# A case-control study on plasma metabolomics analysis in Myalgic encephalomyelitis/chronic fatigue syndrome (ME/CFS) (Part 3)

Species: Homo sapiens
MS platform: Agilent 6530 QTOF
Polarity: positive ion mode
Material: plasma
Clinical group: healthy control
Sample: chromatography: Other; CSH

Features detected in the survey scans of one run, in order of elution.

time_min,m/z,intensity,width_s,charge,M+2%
6.01,230.140,4.4e3,9,-,-
6.01,214.092,2.8e3,4,-,-
6.02,242.121,3.8e3,17,-,-
6.02,276.195,2.4e3,5,-,-
6.03,771.605,7.2e3,6,-,-
6.03,195.122,5.3e3,14,-,-
6.04,138.126,5.1e3,49,-,-
6.04,206.088,2.7e3,8,-,-
6.04,144.982,2.4e3,13,-,-
6.04,702.547,2.4e3,6,-,-
6.04,151.094,2.2e3,2,-,-
6.04,480.393,2.8e3,13,-,-
6.04,272.267,2.6e3,3,-,-
6.05,302.146,3.4e3,20,-,-
6.05,344.229,2.3e3,5,-,-
6.05,250.986,2.2e3,7,-,-
6.05,238.209,2.1e3,4,-,-
6.06,800.617,8.4e3,9,1,22
6.06,464.378,3.4e3,7,-,-
6.06,258.101,3.3e3,3,-,-
6.07,242.225,3.3e3,13,-,-
6.07,153.132,3.2e3,3,-,-
6.07,548.928,3.0e3,5,-,-
6.07,254.241,2.8e3,10,-,-
6.07,824.640,2.5e3,3,-,-
6.07,199.171,2.4e3,5,-,-
6.08,684.558,4.2e3,7,1,70
6.08,849.644,4.0e3,14,-,-
6.08,775.552,3.5e3,3,-,-
6.08,520.884,2.2e3,22,-,-
6.09,367.264,7.6e3,6,-,-
6.09,884.499,5.1e3,8,-,-
6.09,205.190,4.8e3,10,-,-
6.09,559.947,3.1e3,16,-,-
6.09,596.562,2.5e3,3,-,-
6.09,134.097,2.3e3,16,-,-
6.09,368.272,2.2e3,7,-,-
6.09,166.100,2.8e3,12,-,-
6.09,748.040,2.6e3,15,-,-
6.09,887.494,2.4e3,6,-,-
6.09,256.817,2.2e3,4,-,-
6.10,841.623,2.2e3,2,-,-
6.11,781.618,6.0e3,8,1,-
6.11,848.651,5.8e3,7,-,-
6.11,865.614,3.8e3,4,-,-
6.11,695.638,3.3e3,11,-,-
6.11,824.624,2.3e3,6,-,-
6.11,368.421,2.2e3,5,-,-
6.11,152.050,2.2e3,4,-,-
6.12,758.583,3.5e3,8,-,-
6.12,239.150,2.9e3,5,-,-
6.12,799.637,2.3e3,6,-,-
6.14,886.505,3.6e3,6,-,-
6.14,483.434,2.2e3,5,1,-
6.14,258.102,4.3e3,3,-,-
6.14,283.263,3.9e3,14,-,-
6.14,219.206,3.2e3,16,-,-
6.14,206.093,2.8e3,2,-,-
6.14,864.647,2.3e3,9,-,-
6.15,205.188,4.3e3,13,-,-
6.15,195.221,2.2e3,18,-,-
6.16,917.626,3.2e3,7,-,-
6.17,393.285,2.1e3,6,-,-
6.18,833.649,8.9e3,6,1,-
6.18,614.414,2.2e3,8,-,-
6.19,797.628,4.9e3,5,-,-
6.19,834.648,4.5e3,4,1,-
6.19,936.532,3.6e3,11,-,-
6.19,535.908,3.6e3,17,-,-
6.19,523.880,3.3e3,11,-,-
6.19,938.529,3.2e3,10,-,-
6.19,162.120,2.8e3,11,-,-
6.19,875.647,2.3e3,9,-,-
6.19,755.587,2.2e3,6,-,-
6.19,1072.305,2.1e3,3,1,-
6.19,728.558,8.9e3,6,1,-
6.19,242.126,3.3e3,4,-,-
6.19,1074.301,2.5e3,5,-,-
6.19,799.651,2.2e3,6,-,-
6.20,869.567,2.2e3,7,-,-
6.20,996.493,2.2e3,8,1,-
6.21,891.612,4.8e3,6,-,-
6.21,493.407,4.5e3,22,-,-
6.21,910.522,4.1e3,6,1,-
6.21,165.113,3.4e3,10,-,-
6.21,566.948,3.2e3,8,-,-
6.21,1576.224,3.1e3,3,1,-
6.21,464.372,2.8e3,11,-,-
6.21,533.907,2.8e3,18,-,-
6.21,592.950,2.7e3,8,1,-
6.21,937.542,2.7e3,8,-,-
6.21,1290.421,2.5e3,5,-,-
6.21,218.124,2.4e3,8,-,-
6.21,1292.429,2.1e3,5,-,-
6.22,685.204,8.9e3,5,-,-
6.22,846.668,7.5e3,5,1,-
6.22,807.633,7.2e3,7,1,28
6.22,823.641,2.8e3,10,-,-
6.22,381.282,2.7e3,8,-,-
6.22,926.515,2.3e3,4,-,-
